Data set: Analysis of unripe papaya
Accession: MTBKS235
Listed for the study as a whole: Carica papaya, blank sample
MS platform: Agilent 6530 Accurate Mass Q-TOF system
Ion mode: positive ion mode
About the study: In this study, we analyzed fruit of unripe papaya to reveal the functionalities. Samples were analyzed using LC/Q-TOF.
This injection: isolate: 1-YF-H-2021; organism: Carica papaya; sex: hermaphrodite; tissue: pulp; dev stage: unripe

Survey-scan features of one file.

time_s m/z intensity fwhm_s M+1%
561 370.234 7.9e3 11 -
565 127.024 5.2e3 2 -
635 158.965 7.0e3 12 -
668 141.958 1.2e4 214 -
676 158.965 7.0e3 50 10
677 110.009 1.2e4 947 -
679 127.025 7.2e3 591 -
705 151.035 6.4e3 406 -
708 158.965 7.1e3 27 -
714 158.964 6.4e3 5 -
718 158.965 6.4e3 72 -
761 384.249 6.2e3 21 -
766 127.072 8.0e3 275 -
796 114.091 5.5e3 10 -
815 158.964 5.8e3 118 9
817 298.097 3.9e4 8 15
824 188.071 1.2e4 8 -
825 205.097 2.2e4 8 -
831 922.010 3.1e4 2 21
835 274.201 4.4e3 6 -
862 418.242 8.0e4 7 22
872 155.153 4.5e3 7 -
883 385.231 8.6e3 6 20
896 412.278 1.4e4 5 21
913 130.158 1.5e4 6 11
917 272.184 7.4e3 4 -
919 254.174 4.4e3 5 21
924 272.184 1.5e4 7 18
932 666.295 9.6e3 3 33
952 256.190 1.3e6 8 16
953 238.179 1.1e4 8 -
972 388.253 6.0e3 7 -
975 372.204 4.3e3 6 26
989 257.194 4.2e3 10 13
990 256.190 2.5e4 3 -
994 256.190 1.8e4 13 -
995 432.279 6.6e3 5 23
1007 291.085 8.2e3 4 16
1015 151.035 4.8e3 103 -
1016 476.307 5.7e3 4 26
1029 258.206 8.5e3 4 -
1037 282.205 4.9e3 4 20
1042 141.958 5.3e3 30 -
1050 238.179 1.6e4 4 -
1050 475.352 8.5e3 5 35
1051 238.682 5.1e3 5 -
1059 374.144 4.4e3 4 17
1082 374.143 4.5e4 4 20
1097 141.958 5.2e3 122 -
1097 270.206 2.4e4 5 20
1098 183.185 1.5e4 5 16
1104 127.024 4.4e3 66 -
1112 354.176 1.2e4 5 20
1113 251.185 5.3e3 12 -
1118 399.139 1.9e4 4 21
1118 457.119 5.4e3 4 26
1122 149.045 4.3e3 93 -
1128 151.035 5.0e3 112 -
1131 182.190 1.5e4 9 -
1133 151.037 4.3e3 2 -
1139 182.188 6.8e3 3 -
1141 151.035 4.7e3 15 -
1141 403.258 7.3e3 4 27
1146 151.034 4.6e3 2 -
1151 922.010 1.3e5 1 20
1151 121.051 1.4e4 1 -
1155 149.045 4.8e3 20 -
1165 127.072 8.7e3 281 8
1166 127.024 4.2e3 35 -
1175 101.096 4.2e3 10 -
1178 101.097 4.6e3 8 12
1179 141.958 5.0e3 62 -
1179 163.133 1.0e5 15 10
1179 107.071 2.3e4 18 -
1180 922.010 9.3e3 1 21
1180 121.051 7.8e3 1 -
1180 89.060 1.0e4 18 -
1181 180.159 5.7e3 19 14
1181 151.036 4.7e3 35 -
1188 241.203 4.4e3 4 40
1203 127.023 4.9e3 55 -
1209 207.158 7.1e3 9 -
1233 151.034 5.0e3 55 -
1240 110.008 7.5e3 2 -
1240 151.035 4.3e3 2 -
1241 163.131 6.7e3 2 -
1241 141.958 4.6e3 2 -
1248 163.131 7.0e3 73 -
1251 127.072 9.1e3 209 -
1258 141.958 5.2e3 328 -
1261 171.148 6.7e3 15 -
1266 186.220 1.3e4 8 -
1275 151.034 5.1e3 259 -
1278 127.023 4.5e3 328 -
1323 188.200 9.2e3 4 -
1325 143.069 4.6e3 13 -
1326 175.095 4.5e3 11 -
1374 244.189 1.1e4 5 18
1374 226.178 6.3e3 5 26
1411 59.050 5.6e3 7 -
